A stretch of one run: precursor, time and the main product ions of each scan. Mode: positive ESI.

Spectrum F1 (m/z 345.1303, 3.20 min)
• 130.0672 — 78
• 131.0563 — 25
• 131.0790 — 26
• 136.0617 — 32
• 146.0582 — 22
• 169.0738 — 44
• 179.0661 — 22
• 188.0697 — 81
• 242.0900 — 65
• 285.0960 — 60
• 302.1240 — 24
• 311.0743 — 26
• 329.1125 — 25
• 345.1341 — 100

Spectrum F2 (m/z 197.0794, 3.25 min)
• 84.0837 — 13
• 85.0284 — 9
• 107.0772 — 14
• 113.9622 — 10
• 133.9487 — 14
• 134.0983 — 51
• 135.1003 — 13
• 136.0837 — 18
• 139.0648 — 11
• 152.0713 — 10
• 153.0549 — 11
• 154.0859 — 9
• 181.1243 — 11
• 197.0803 — 100

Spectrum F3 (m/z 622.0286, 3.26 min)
• 125.9912 — 3
• 212.9158 — 2
• 227.9279 — 5
• 229.9212 — 2
• 245.9397 — 3
• 247.9358 — 3
• 274.9320 — 5
• 289.9434 — 2
• 393.9686 — 3
• 413.9754 — 3
• 475.9959 — 4
• 477.9962 — 3
• 540.0079 — 11
• 622.0297 — 100

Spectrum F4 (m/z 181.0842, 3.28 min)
• 105.0346 — 100
• 106.0379 — 13
• 123.0429 — 9
• 141.9601 — 4
• 159.9715 — 4
• 181.0836 — 27

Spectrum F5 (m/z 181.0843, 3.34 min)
• 105.0347 — 100
• 106.0376 — 5
• 108.9608 — 4
• 121.0690 — 4
• 123.0416 — 22
• 123.0818 — 9
• 124.0446 — 4
• 128.9378 — 5
• 137.9626 — 4
• 139.9615 — 4
• 159.9658 — 7
• 162.0567 — 6
• 178.9730 — 4
• 181.0837 — 72

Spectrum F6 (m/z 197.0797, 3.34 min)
• 82.0671 — 18
• 84.0828 — 16
• 94.0684 — 16
• 123.0417 — 21
• 137.0809 — 18
• 138.0581 — 16
• 139.0750 — 35
• 164.0426 — 15
• 166.0580 — 19
• 179.0683 — 38
• 180.0784 — 16
• 181.0903 — 20
• 188.0326 — 17
• 197.0807 — 100

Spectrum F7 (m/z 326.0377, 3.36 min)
• 130.9660 — 15
• 153.0636 — 15
• 162.0145 — 17
• 204.1051 — 17
• 233.0377 — 28
• 234.0683 — 16
• 260.0251 — 17
• 261.0320 — 17
• 264.0013 — 25
• 279.9946 — 30
• 295.0185 — 19
• 308.0255 — 33
• 310.1679 — 27
• 326.0366 — 100

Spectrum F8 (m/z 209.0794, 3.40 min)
• 95.0493 — 9
• 113.0485 — 9
• 125.0601 — 10
• 132.9083 — 10
• 136.0748 — 10
• 147.1081 — 8
• 162.0541 — 16
• 164.0440 — 10
• 167.0759 — 13
• 169.0941 — 13
• 175.0313 — 9
• 190.0474 — 9
• 191.0330 — 8
• 209.0816 — 100

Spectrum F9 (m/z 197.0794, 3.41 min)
• 93.0696 — 9
• 97.0686 — 15
• 98.0600 — 5
• 123.0451 — 21
• 137.0617 — 16
• 137.0871 — 13
• 151.0761 — 34
• 154.9681 — 15
• 168.0814 — 13
• 169.0911 — 12
• 177.0983 — 10
• 179.0725 — 21
• 179.1035 — 23
• 197.0798 — 100

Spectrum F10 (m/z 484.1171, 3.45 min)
• 130.0521 — 40
• 131.0457 — 58
• 145.0597 — 22
• 151.0741 — 20
• 153.0675 — 24
• 157.0667 — 25
• 177.0309 — 56
• 179.0510 — 27
• 185.0372 — 29
• 355.0734 — 100
• 394.1027 — 32
• 454.1214 — 32
• 455.1258 — 18
• 484.1221 — 78

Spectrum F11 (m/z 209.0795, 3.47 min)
• 84.0833 — 7
• 97.0405 — 8
• 101.0620 — 5
• 115.0801 — 2
• 119.0465 — 7
• 131.0831 — 5
• 151.0810 — 4
• 155.9851 — 9
• 175.1119 — 3
• 191.0660 — 6
• 192.1091 — 6
• 209.0788 — 100

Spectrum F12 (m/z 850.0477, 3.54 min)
• 113.0769 — 11
• 175.1191 — 51
• 175.9908 — 19
• 245.9366 — 13
• 248.9268 — 15
• 417.1186 — 12
• 451.9495 — 21
• 473.1451 — 11
• 655.9686 — 12
• 675.9793 — 18
• 771.2633 — 11
• 808.0044 — 100
• 808.9852 — 16
• 850.0526 — 27

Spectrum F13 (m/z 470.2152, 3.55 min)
• 84.0778 — 10
• 104.1062 — 19
• 147.0490 — 10
• 175.1172 — 31
• 184.0733 — 92
• 201.1264 — 11
• 243.1216 — 10
• 243.9408 — 10
• 365.1105 — 11
• 420.1817 — 100
• 421.1844 — 23
• 429.8136 — 11
• 467.2711 — 19
• 468.2494 — 21

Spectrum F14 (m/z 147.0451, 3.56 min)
• 84.0832 — 4
• 85.0482 — 5
• 105.9562 — 5
• 118.0681 — 5
• 119.0496 — 40
• 123.9641 — 35
• 124.0214 — 4
• 130.0450 — 5
• 130.0876 — 25
• 133.9621 — 13
• 134.9593 — 5
• 147.0459 — 100

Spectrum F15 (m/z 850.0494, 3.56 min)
• 175.1165 — 13
• 176.0021 — 8
• 215.9701 — 8
• 228.9120 — 8
• 245.9354 — 9
• 295.0637 — 8
• 317.9329 — 14
• 355.0798 — 9
• 563.9670 — 13
• 693.9954 — 10
• 807.8556 — 8
• 807.9987 — 100
• 809.0161 — 33
• 850.0411 — 9

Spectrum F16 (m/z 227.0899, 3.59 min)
• 110.0691 — 1
• 114.0661 — 3
• 116.0727 — 4
• 128.9503 — 1
• 147.0861 — 1
• 166.0969 — 1
• 170.0863 — 1
• 181.9521 — 1
• 182.0941 — 1
• 184.1152 — 1
• 185.9852 — 1
• 186.9520 — 1
• 204.9661 — 1
• 227.0903 — 100

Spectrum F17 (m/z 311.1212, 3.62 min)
• 84.0817 — 13
• 130.0855 — 17
• 133.0640 — 9
• 140.0698 — 21
• 152.0215 — 9
• 162.1242 — 8
• 180.0306 — 9
• 197.9670 — 11
• 233.0831 — 10
• 249.1186 — 8
• 250.1082 — 8
• 266.1777 — 9
• 269.1453 — 10
• 311.1211 — 100

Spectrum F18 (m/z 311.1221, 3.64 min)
• 84.0425 — 26
• 95.0514 — 35
• 121.0444 — 25
• 125.0499 — 21
• 131.0920 — 25
• 140.0750 — 45
• 181.0334 — 23
• 182.0759 — 21
• 198.0388 — 22
• 229.1266 — 28
• 269.1435 — 45
• 308.9865 — 27
• 309.1339 — 25
• 311.1186 — 100

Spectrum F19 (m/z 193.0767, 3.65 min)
• 119.0342 — 4
• 135.0442 — 4
• 136.0623 — 55
• 137.0654 — 8
• 169.9616 — 3
• 170.0659 — 100

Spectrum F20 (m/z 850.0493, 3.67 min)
• 182.9749 — 5
• 245.9358 — 8
• 248.9206 — 5
• 299.9295 — 7
• 317.9390 — 6
• 337.9829 — 5
• 451.9495 — 6
• 453.0399 — 7
• 499.1280 — 5
• 675.9735 — 14
• 807.9983 — 100
• 808.9943 — 19
• 810.3308 — 5
• 850.0609 — 10

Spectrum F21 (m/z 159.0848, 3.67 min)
• 77.0044 — 19
• 81.0705 — 11
• 84.0821 — 11
• 97.9677 — 8
• 102.0933 — 14
• 113.9589 — 8
• 113.9854 — 5
• 115.0552 — 8
• 130.0666 — 9
• 135.9462 — 7
• 141.0907 — 5
• 141.9616 — 15
• 159.0833 — 100

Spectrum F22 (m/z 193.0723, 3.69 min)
• 110.1420 — 6
• 111.0877 — 5
• 118.0644 — 11
• 131.0513 — 5
• 133.0730 — 5
• 136.0637 — 54
• 137.0608 — 7
• 146.0619 — 12
• 147.0970 — 5
• 169.9855 — 5
• 170.0671 — 100
• 171.0585 — 5
• 174.0711 — 11
• 191.0716 — 8

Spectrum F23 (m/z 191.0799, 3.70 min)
• 107.0506 — 4
• 117.0553 — 5
• 118.0637 — 5
• 119.0600 — 4
• 127.1021 — 3
• 136.0626 — 7
• 145.0758 — 23
• 149.9547 — 4
• 155.0626 — 3
• 167.9652 — 5
• 170.0664 — 8
• 173.0724 — 100
• 174.0739 — 10
• 191.0815 — 97

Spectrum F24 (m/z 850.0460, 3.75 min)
• 228.9108 — 5
• 242.1070 — 4
• 249.9363 — 5
• 258.9682 — 7
• 371.0493 — 4
• 420.9237 — 4
• 451.9532 — 7
• 583.9537 — 4
• 675.9808 — 13
• 697.6595 — 4
• 808.0048 — 100
• 808.1230 — 5
• 809.0102 — 12
• 850.0425 — 15

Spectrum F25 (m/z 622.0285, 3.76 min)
• 227.9266 — 3
• 245.9364 — 3
• 246.9198 — 3
• 269.9319 — 3
• 287.9503 — 3
• 309.9506 — 3
• 331.9568 — 4
• 393.9691 — 4
• 455.9899 — 5
• 475.9964 — 3
• 477.9903 — 4
• 540.0064 — 13
• 558.0233 — 4
• 622.0283 — 100

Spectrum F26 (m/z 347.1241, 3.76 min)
• 120.0480 — 13
• 136.0648 — 12
• 138.0531 — 14
• 148.0430 — 14
• 166.0500 — 11
• 170.0925 — 12
• 208.0609 — 12
• 210.0790 — 12
• 226.0877 — 12
• 240.1004 — 25
• 242.0973 — 14
• 268.1012 — 20
• 321.9822 — 14
• 347.1239 — 100

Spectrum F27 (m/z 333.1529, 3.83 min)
• 126.0540 — 8
• 149.0654 — 22
• 159.0919 — 19
• 169.0873 — 11
• 177.0338 — 9
• 188.0749 — 10
• 214.1078 — 14
• 252.1603 — 8
• 300.0015 — 12
• 302.0778 — 8
• 314.1649 — 9
• 317.1371 — 8
• 331.2041 — 12
• 333.1537 — 100

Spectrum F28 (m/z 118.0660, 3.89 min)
• 77.0066 — 1
• 91.0554 — 1
• 96.0799 — 2
• 118.0661 — 100

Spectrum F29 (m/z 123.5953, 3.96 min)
• 78.0641 — 100
• 81.0333 — 11
• 84.0846 — 8
• 89.9375 — 7
• 92.0773 — 50
• 97.0472 — 14
• 99.0701 — 13
• 99.9457 — 15
• 107.0835 — 11
• 109.0687 — 8
• 117.1038 — 28
• 118.0849 — 11

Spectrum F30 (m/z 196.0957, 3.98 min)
• 81.0352 — 10
• 83.0495 — 8
• 109.1029 — 9
• 121.0216 — 10
• 122.0386 — 8
• 136.0794 — 8
• 137.0581 — 12
• 162.1020 — 8
• 171.9617 — 9
• 177.0276 — 9
• 179.0334 — 9
• 189.9638 — 9
• 193.0773 — 9
• 196.0974 — 100

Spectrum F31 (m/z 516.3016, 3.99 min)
• 87.0445 — 4
• 89.0604 — 16
• 99.0443 — 6
• 111.0442 — 7
• 133.0863 — 15
• 155.0705 — 6
• 411.2231 — 4
• 455.2550 — 3
• 499.2747 — 100
• 500.2778 — 24
• 516.3019 — 24

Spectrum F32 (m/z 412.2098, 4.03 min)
• 86.0982 — 11
• 104.1083 — 44
• 109.1015 — 3
• 120.0806 — 3
• 159.1217 — 4
• 184.0745 — 81
• 185.0767 — 7
• 204.0891 — 4
• 230.1501 — 4
• 250.1437 — 7
• 282.1453 — 3
• 316.1079 — 4
• 394.1988 — 6
• 412.2089 — 100

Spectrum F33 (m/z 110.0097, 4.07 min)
• 77.9999 — 7
• 82.0156 — 18
• 82.9981 — 4
• 86.0057 — 13
• 87.0049 — 100
• 87.9969 — 4
• 92.8698 — 4
• 96.0106 — 28
• 97.0114 — 4
• 100.0252 — 9
• 105.0037 — 20
• 107.0258 — 4
• 107.0547 — 4
• 110.0107 — 28

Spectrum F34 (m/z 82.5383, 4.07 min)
• 80.0356 — 100
• 80.9671 — 6
• 81.0319 — 28

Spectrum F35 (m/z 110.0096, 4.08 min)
• 78.0001 — 7
• 82.0150 — 50
• 87.0049 — 100
• 88.0020 — 10
• 96.0097 — 52
• 96.9894 — 7
• 98.0170 — 10
• 99.0130 — 19
• 99.9516 — 7
• 100.0248 — 38
• 101.0254 — 11
• 105.0048 — 14
• 106.0089 — 10
• 110.0096 — 44

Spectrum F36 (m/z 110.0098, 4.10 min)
• 78.0003 — 11
• 82.0151 — 42
• 82.9950 — 4
• 86.0048 — 6
• 87.0044 — 100
• 88.0061 — 4
• 96.0104 — 39
• 97.0098 — 4
• 100.0256 — 40
• 101.0298 — 4
• 105.0045 — 23
• 106.0074 — 4
• 108.0398 — 4
• 110.0087 — 47

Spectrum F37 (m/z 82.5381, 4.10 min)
• 79.0090 — 5
• 80.0354 — 100
• 81.0333 — 28

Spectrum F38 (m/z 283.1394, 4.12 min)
• 111.0445 — 2
• 130.0540 — 2
• 131.0647 — 2
• 136.0555 — 2
• 147.0506 — 4
• 153.0752 — 3
• 173.0647 — 5
• 191.0778 — 7
• 208.0918 — 3
• 217.0916 — 6
• 230.1061 — 3
• 252.1211 — 3
• 261.1245 — 13
• 283.1396 — 100

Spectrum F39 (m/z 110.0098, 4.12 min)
• 78.0011 — 13
• 82.0151 — 75
• 83.0157 — 7
• 86.0079 — 8
• 87.0036 — 100
• 88.0049 — 7
• 96.0102 — 72
• 96.9878 — 16
• 97.0084 — 7
• 98.0170 — 6
• 100.0259 — 49
• 105.0074 — 25
• 106.0068 — 10
• 110.0101 — 69

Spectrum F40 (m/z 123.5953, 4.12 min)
• 78.0645 — 36
• 79.0537 — 18
• 81.0716 — 15
• 82.0140 — 48
• 84.0109 — 15
• 92.0791 — 37
• 97.0539 — 13
• 99.9464 — 16
• 100.0261 — 38
• 113.9666 — 34
• 117.1027 — 100
• 118.0355 — 14
• 118.0857 — 14
• 122.0590 — 26

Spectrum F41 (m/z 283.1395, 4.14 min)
• 111.0447 — 4
• 130.0524 — 5
• 141.0666 — 4
• 186.0918 — 5
• 195.9818 — 5
• 208.0976 — 5
• 209.0912 — 4
• 213.0625 — 6
• 217.0981 — 4
• 230.1067 — 14
• 261.0097 — 5
• 261.1218 — 14
• 277.0270 — 4
• 283.1400 — 100

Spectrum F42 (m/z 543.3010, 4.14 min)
• 89.0592 — 21
• 99.0413 — 8
• 111.0448 — 18
• 133.0852 — 32
• 134.0894 — 7
• 177.1147 — 15
• 287.1532 — 9
• 305.1618 — 9
• 352.1308 — 11
• 458.6613 — 9
• 507.4955 — 9
• 520.5164 — 22
• 541.2624 — 100
• 543.2972 — 60

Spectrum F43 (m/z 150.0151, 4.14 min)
• 82.0147 — 13
• 86.9945 — 8
• 100.0255 — 9
• 105.0043 — 8
• 105.9640 — 4
• 110.0098 — 59
• 111.0103 — 10
• 122.0201 — 4
• 128.0205 — 100
• 129.0213 — 8
• 132.0033 — 6
• 146.0305 — 43
• 150.0153 — 9

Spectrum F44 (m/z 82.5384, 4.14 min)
• 79.0196 — 10
• 80.0366 — 100
• 81.0331 — 8

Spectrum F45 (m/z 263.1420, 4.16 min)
• 129.0405 — 5
• 131.0626 — 7
• 144.0721 — 12
• 147.0500 — 7
• 166.0843 — 8
• 173.0661 — 8
• 188.0958 — 4
• 191.0759 — 5
• 210.1096 — 3
• 217.0929 — 8
• 218.0950 — 3
• 241.1290 — 5
• 261.1180 — 9
• 263.1421 — 100

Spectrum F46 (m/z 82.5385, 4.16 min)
• 80.0348 — 100
• 80.9647 — 19

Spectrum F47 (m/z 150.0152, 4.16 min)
• 82.0137 — 6
• 86.9931 — 9
• 88.0147 — 4
• 100.0250 — 11
• 105.0030 — 6
• 110.0095 — 78
• 111.0078 — 5
• 118.0334 — 4
• 122.0202 — 4
• 128.0205 — 100
• 129.0236 — 7
• 132.0044 — 10
• 146.0313 — 50
• 150.0145 — 15

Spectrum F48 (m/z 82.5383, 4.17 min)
• 77.0134 — 4
• 79.0199 — 20
• 80.0352 — 100
• 81.0314 — 10

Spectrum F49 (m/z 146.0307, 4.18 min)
• 103.9561 — 8
• 104.0100 — 30
• 104.0378 — 12
• 111.0350 — 13
• 121.9669 — 34
• 122.0196 — 100
• 122.9677 — 9
• 123.0189 — 13
• 123.0396 — 9
• 123.0790 — 8
• 123.9666 — 24
• 131.9626 — 21
• 136.0550 — 9
• 141.0518 — 8

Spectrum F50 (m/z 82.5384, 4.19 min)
• 79.0191 — 10
• 80.0363 — 100
• 81.0327 — 22

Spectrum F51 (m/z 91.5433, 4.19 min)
• 80.0355 — 42
• 82.0150 — 100
• 83.0180 — 4
• 84.0157 — 3
• 88.0226 — 5
• 89.0397 — 20
• 90.0373 — 5

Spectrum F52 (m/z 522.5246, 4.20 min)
• 89.0598 — 41
• 133.0859 — 100
• 177.1147 — 18
• 327.9355 — 23
• 384.1465 — 16
• 396.6972 — 18
• 451.4858 — 17
• 476.9810 — 17
• 498.4801 — 28
• 499.4948 — 26
• 503.3087 — 71
• 504.3065 — 55
• 507.4970 — 49
• 520.3289 — 87

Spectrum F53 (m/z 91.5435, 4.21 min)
• 80.0345 — 5
• 82.0151 — 100
• 83.0147 — 3
• 84.9950 — 4
• 86.0183 — 4
• 88.0241 — 12
• 90.0374 — 3

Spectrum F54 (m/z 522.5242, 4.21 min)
• 89.0610 — 35
• 133.0896 — 24
• 300.9498 — 24
• 382.0677 — 25
• 408.0176 — 38
• 428.3531 — 24
• 479.4055 — 23
• 498.4865 — 43
• 503.3069 — 35
• 507.4970 — 100
• 508.0013 — 45
• 509.0183 — 29
• 518.6685 — 22
• 520.3271 — 43

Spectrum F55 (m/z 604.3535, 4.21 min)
• 87.0460 — 5
• 89.0606 — 38
• 111.0443 — 5
• 129.0548 — 4
• 131.0703 — 4
• 133.0881 — 27
• 134.0912 — 7
• 155.0700 — 14
• 177.1125 — 15
• 261.1318 — 4
• 499.2640 — 5
• 587.3279 — 100
• 588.3331 — 30
• 604.3531 — 62

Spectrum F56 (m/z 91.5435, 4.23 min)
• 79.0216 — 4
• 81.0133 — 4
• 81.0336 — 3
• 82.0146 — 100
• 83.0148 — 7
• 86.0115 — 5
• 88.0242 — 7
• 88.0420 — 4

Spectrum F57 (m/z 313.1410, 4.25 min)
• 161.0672 — 7
• 163.0300 — 2
• 183.0782 — 2
• 189.0454 — 5
• 207.0550 — 2
• 233.0726 — 6
• 238.0985 — 2
• 247.1031 — 3
• 251.0825 — 2
• 260.1111 — 2
• 269.1162 — 6
• 277.0930 — 3
• 291.1278 — 10
• 313.1403 — 100

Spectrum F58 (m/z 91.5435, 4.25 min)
• 77.0134 — 18
• 79.0189 — 9
• 80.0363 — 5
• 82.0151 — 100
• 83.0157 — 7
• 86.0175 — 22
• 88.0053 — 8
• 88.0251 — 37
• 89.0415 — 5
• 90.0371 — 4

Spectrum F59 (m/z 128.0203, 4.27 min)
• 82.0182 — 16
• 84.9607 — 92
• 85.9641 — 25
• 86.9934 — 16
• 88.9502 — 16
• 100.0255 — 9
• 101.0220 — 23
• 102.9709 — 15
• 104.9673 — 11
• 110.0099 — 92
• 112.0067 — 10
• 113.0448 — 9
• 119.0280 — 22
• 128.0194 — 100

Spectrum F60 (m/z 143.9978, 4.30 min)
• 84.9607 — 100
• 85.0280 — 9
• 98.9875 — 7
• 101.0327 — 9
• 104.0102 — 6
• 110.9770 — 7
• 112.0140 — 6
• 114.9524 — 5
• 117.0014 — 7
• 121.9678 — 10
• 122.0186 — 13
• 130.0227 — 29
• 131.9609 — 8
• 139.0248 — 12

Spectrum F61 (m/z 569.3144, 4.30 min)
• 98.9745 — 2
• 214.9179 — 3
• 232.9346 — 2
• 250.9417 — 2
• 252.9126 — 2
• 338.0311 — 2
• 437.9155 — 2
• 460.1635 — 2
• 493.0359 — 2
• 518.3551 — 2
• 534.2250 — 2
• 537.5841 — 2
• 552.2296 — 2
• 569.3132 — 100

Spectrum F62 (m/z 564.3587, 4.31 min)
• 89.0592 — 43
• 133.0850 — 27
• 250.9402 — 14
• 268.9237 — 15
• 301.9700 — 14
• 456.0188 — 16
• 482.2661 — 15
• 497.6563 — 17
• 498.4911 — 31
• 501.2036 — 14
• 507.5005 — 28
• 547.3326 — 53
• 548.3370 — 17
• 564.3546 — 100

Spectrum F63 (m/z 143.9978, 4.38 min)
• 84.9609 — 100
• 97.9921 — 7
• 98.9871 — 21
• 102.9715 — 25
• 104.0078 — 7
• 114.9643 — 9
• 116.9972 — 10
• 121.9669 — 21
• 125.9858 — 12
• 128.9964 — 9
• 130.0217 — 8
• 130.1105 — 7
• 142.0605 — 9
• 143.9959 — 14

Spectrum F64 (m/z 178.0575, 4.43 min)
• 84.9601 — 34
• 98.9756 — 40
• 107.0857 — 32
• 112.9903 — 46
• 131.0030 — 100
• 135.0791 — 82
• 136.0883 — 21
• 136.9365 — 17
• 142.9698 — 16
• 149.0125 — 49
• 154.9438 — 17
• 165.0493 — 22
• 167.0251 — 21
• 178.0607 — 58

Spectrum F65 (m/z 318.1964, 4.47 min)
• 80.0564 — 40
• 89.0605 — 100
• 90.0650 — 7
• 102.0687 — 51
• 111.0746 — 8
• 124.0811 — 25
• 133.0864 — 87
• 134.0941 — 7
• 155.0998 — 22
• 177.1134 — 50
• 178.1146 — 5
• 199.1255 — 5
• 285.1843 — 5
• 318.1952 — 21

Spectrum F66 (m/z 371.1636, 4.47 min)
• 163.0277 — 6
• 189.0443 — 6
• 207.0538 — 7
• 233.0711 — 7
• 251.0805 — 3
• 277.0961 — 4
• 326.1461 — 4
• 337.1721 — 11
• 337.6708 — 14
• 348.1616 — 100
• 348.6635 — 20
• 349.1648 — 6

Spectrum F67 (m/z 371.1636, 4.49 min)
• 86.0956 — 5
• 145.0179 — 6
• 185.1000 — 6
• 189.0409 — 5
• 207.0551 — 11
• 233.0752 — 6
• 277.0927 — 8
• 337.1735 — 14
• 337.6664 — 6
• 348.1591 — 100
• 348.6638 — 21
• 349.1632 — 11
• 349.6503 — 7
• 369.2495 — 8

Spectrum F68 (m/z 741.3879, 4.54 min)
• 89.0607 — 1
• 133.0869 — 1
• 134.0886 — 1
• 177.1137 — 1
• 570.2328 — 1
• 679.4042 — 1
• 720.4150 — 1
• 737.4374 — 1
• 738.4337 — 1
• 741.3883 — 100

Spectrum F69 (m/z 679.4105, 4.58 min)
• 87.0452 — 8
• 89.0604 — 46
• 90.0644 — 5
• 131.0711 — 8
• 133.0870 — 100
• 175.0976 — 6
• 177.1131 — 56
• 178.1146 — 5
• 221.1380 — 14
• 265.1715 — 7
• 283.1801 — 6
• 309.1931 — 5
• 353.2160 — 5
• 679.4105 — 63

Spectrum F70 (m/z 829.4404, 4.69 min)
• 89.0607 — 2
• 133.0898 — 1
• 157.0278 — 1
• 191.1369 — 1
• 201.1602 — 1
• 287.1500 — 1
• 413.2520 — 1
• 547.3385 — 1
• 808.4721 — 1
• 809.4534 — 1
• 825.4865 — 2
• 826.4886 — 1
• 827.5198 — 1
• 829.4397 — 100

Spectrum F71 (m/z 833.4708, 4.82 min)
• 130.0254 — 2
• 133.0857 — 4
• 199.1518 — 2
• 243.1316 — 5
• 287.1605 — 2
• 480.2763 — 3
• 572.7838 — 2
• 733.7225 — 2
• 812.4866 — 3
• 829.4638 — 2
• 829.5469 — 2
• 829.8882 — 2
• 830.4408 — 6
• 833.4685 — 100

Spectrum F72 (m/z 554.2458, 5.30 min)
• 87.0451 — 17
• 89.0614 — 54
• 90.0648 — 7
• 131.0702 — 8
• 133.0867 — 64
• 177.1121 — 21
• 221.1384 — 5
• 327.2008 — 6
• 500.2135 — 18
• 501.2149 — 8
• 518.2224 — 6
• 536.2357 — 15
• 537.2477 — 5
• 554.2455 — 100

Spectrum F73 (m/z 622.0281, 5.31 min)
• 227.9271 — 3
• 229.9217 — 2
• 248.9166 — 2
• 267.9417 — 3
• 269.9356 — 3
• 289.9434 — 3
• 290.9283 — 2
• 331.9546 — 3
• 393.9733 — 4
• 413.9785 — 3
• 477.9844 — 4
• 540.0081 — 11
• 558.0175 — 4
• 622.0294 — 100

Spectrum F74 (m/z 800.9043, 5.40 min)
• 209.1359 — 13
• 337.2533 — 25
• 462.2690 — 100
• 463.2685 — 32
• 480.2758 — 41
• 498.2867 — 35
• 499.2939 — 16
• 516.1860 — 96
• 516.2960 — 17
• 517.1882 — 30
• 518.1838 — 21
• 534.1998 — 37
• 552.2048 — 12
• 570.2127 — 17

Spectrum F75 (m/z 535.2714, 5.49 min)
• 148.0034 — 24
• 337.2518 — 27
• 338.2543 — 15
• 462.2679 — 100
• 463.2678 — 25
• 464.2664 — 15
• 480.2783 — 42
• 481.2398 — 25
• 481.7401 — 20
• 498.2895 — 41
• 500.2139 — 34
• 501.2221 — 16
• 516.3029 — 27
• 518.2270 — 25

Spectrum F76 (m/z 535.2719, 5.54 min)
• 148.0044 — 21
• 337.2511 — 25
• 338.2555 — 13
• 462.2673 — 100
• 463.2712 — 23
• 480.2798 — 36
• 481.2390 — 21
• 481.2788 — 19
• 481.7426 — 21
• 498.2902 — 41
• 500.2184 — 28
• 516.2953 — 19
• 518.2225 — 14
• 520.2674 — 13

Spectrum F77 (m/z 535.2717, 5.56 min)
• 126.0221 — 15
• 148.0042 — 23
• 337.2523 — 27
• 462.2690 — 100
• 463.2723 — 21
• 480.2794 — 47
• 481.2401 — 35
• 481.7438 — 20
• 484.2486 — 14
• 498.2881 — 33
• 500.2145 — 28
• 516.3016 — 23
• 518.2269 — 12
• 520.2712 — 24

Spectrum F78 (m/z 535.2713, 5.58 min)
• 126.0225 — 18
• 148.0042 — 32
• 337.2516 — 29
• 413.2648 — 13
• 462.2679 — 100
• 463.2708 — 34
• 480.2772 — 34
• 481.2426 — 23
• 481.7434 — 18
• 498.2878 — 27
• 500.2132 — 39
• 516.3041 — 18
• 518.2250 — 27
• 520.2675 — 15

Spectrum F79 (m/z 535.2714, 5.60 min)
• 126.0226 — 15
• 148.0048 — 34
• 337.2535 — 26
• 462.2662 — 100
• 463.2703 — 26
• 480.2774 — 38
• 481.2397 — 28
• 481.7446 — 18
• 484.2484 — 13
• 498.2905 — 31
• 500.2126 — 32
• 501.2209 — 13
• 516.2969 — 21
• 518.2222 — 19

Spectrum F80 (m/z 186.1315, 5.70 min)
• 75.0270 — 13
• 79.0229 — 3
• 93.0355 — 4
• 107.0534 — 6
• 109.1031 — 3
• 127.0945 — 25
• 128.0974 — 4
• 145.1043 — 33
• 163.1163 — 100
• 164.1181 — 4
• 167.1425 — 3
• 181.1257 — 33
• 182.1271 — 4
• 186.1320 — 20

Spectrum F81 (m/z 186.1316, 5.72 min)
• 75.0272 — 12
• 79.0216 — 4
• 89.0425 — 4
• 99.0627 — 4
• 127.0950 — 23
• 145.1051 — 32
• 163.1155 — 100
• 164.1176 — 5
• 181.1257 — 32
• 186.1306 — 17

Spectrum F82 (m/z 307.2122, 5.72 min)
• 121.0144 — 30
• 137.0093 — 48
• 139.0078 — 10
• 153.0034 — 33
• 155.0199 — 11
• 171.0156 — 32
• 205.1081 — 12
• 221.1058 — 7
• 223.1189 — 32
• 225.1137 — 6
• 239.1140 — 26
• 240.1181 — 13
• 290.2038 — 6
• 307.2134 — 100

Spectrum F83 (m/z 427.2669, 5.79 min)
• 91.0560 — 3
• 107.0843 — 3
• 169.1061 — 3
• 319.2343 — 4
• 337.2527 — 3
• 354.2751 — 4
• 355.1708 — 3
• 376.9944 — 3
• 392.0981 — 3
• 400.6603 — 3
• 411.2977 — 3
• 424.7570 — 3
• 425.1762 — 5
• 427.2677 — 100

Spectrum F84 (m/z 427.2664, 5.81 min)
• 76.0227 — 4
• 107.0886 — 6
• 126.0155 — 4
• 189.1623 — 4
• 231.1351 — 5
• 272.1800 — 4
• 299.1045 — 4
• 372.2947 — 4
• 393.2781 — 6
• 411.2941 — 4
• 425.2491 — 8
• 425.3000 — 4
• 425.4655 — 4
• 427.2679 — 100

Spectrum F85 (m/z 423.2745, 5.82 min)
• 185.0968 — 28
• 316.1224 — 17
• 327.2339 — 18
• 351.2331 — 27
• 352.2324 — 16
• 369.2417 — 33
• 371.2505 — 26
• 387.2519 — 44
• 388.2611 — 23
• 398.6822 — 44
• 405.2657 — 100
• 406.2702 — 18
• 421.2209 — 18
• 423.2714 — 52

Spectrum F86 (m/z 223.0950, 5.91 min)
• 91.0552 — 5
• 96.0508 — 6
• 124.0783 — 8
• 141.9600 — 6
• 147.1193 — 5
• 149.1321 — 5
• 161.9740 — 6
• 163.1469 — 4
• 164.9854 — 15
• 183.0005 — 14
• 201.0100 — 17
• 207.0903 — 5
• 219.0168 — 18
• 223.0953 — 100

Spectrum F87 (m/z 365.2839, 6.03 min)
• 119.0913 — 20
• 159.1157 — 35
• 169.0520 — 20
• 169.1015 — 17
• 171.1160 — 33
• 187.1497 — 20
• 201.1632 — 19
• 253.1945 — 21
• 289.1372 — 17
• 291.2131 — 29
• 305.2240 — 19
• 331.2247 — 34
• 347.2715 — 56
• 365.2856 — 100

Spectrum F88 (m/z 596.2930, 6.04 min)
• 184.0745 — 6
• 530.2684 — 4
• 542.2590 — 6
• 543.2615 — 3
• 555.2285 — 5
• 560.2706 — 24
• 561.2742 — 9
• 576.2712 — 4
• 578.2793 — 19
• 579.2800 — 7
• 580.2908 — 4
• 594.2802 — 5
• 594.3466 — 4
• 596.2922 — 100

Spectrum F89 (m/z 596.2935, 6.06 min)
• 104.1102 — 4
• 184.0752 — 25
• 542.1978 — 10
• 554.2443 — 7
• 557.2460 — 4
• 558.2443 — 3
• 560.2726 — 20
• 561.2731 — 4
• 572.2490 — 5
• 575.2492 — 5
• 578.2841 — 24
• 579.2845 — 4
• 594.2753 — 11
• 596.2922 — 100

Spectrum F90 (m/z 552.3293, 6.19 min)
• 86.0982 — 7
• 104.1077 — 28
• 125.0009 — 15
• 184.0743 — 100
• 185.0778 — 5
• 518.2016 — 7
• 519.2039 — 3
• 534.3160 — 6
• 536.2184 — 5
• 552.3288 — 74

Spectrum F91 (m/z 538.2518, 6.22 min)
• 184.0724 — 3
• 336.2257 — 2
• 448.1799 — 4
• 484.2221 — 3
• 498.4893 — 3
• 502.2298 — 40
• 503.2339 — 11
• 504.2291 — 5
• 520.2391 — 34
• 521.2433 — 6
• 522.2442 — 4
• 522.3254 — 3
• 536.2244 — 2
• 538.2510 — 100

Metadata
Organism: Mus musculus
MS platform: maXis 4G
Preparation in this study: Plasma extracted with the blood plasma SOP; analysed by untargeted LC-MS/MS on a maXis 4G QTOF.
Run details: group: germ-free mouse
Project: Nobel twin study blood plasma
Repository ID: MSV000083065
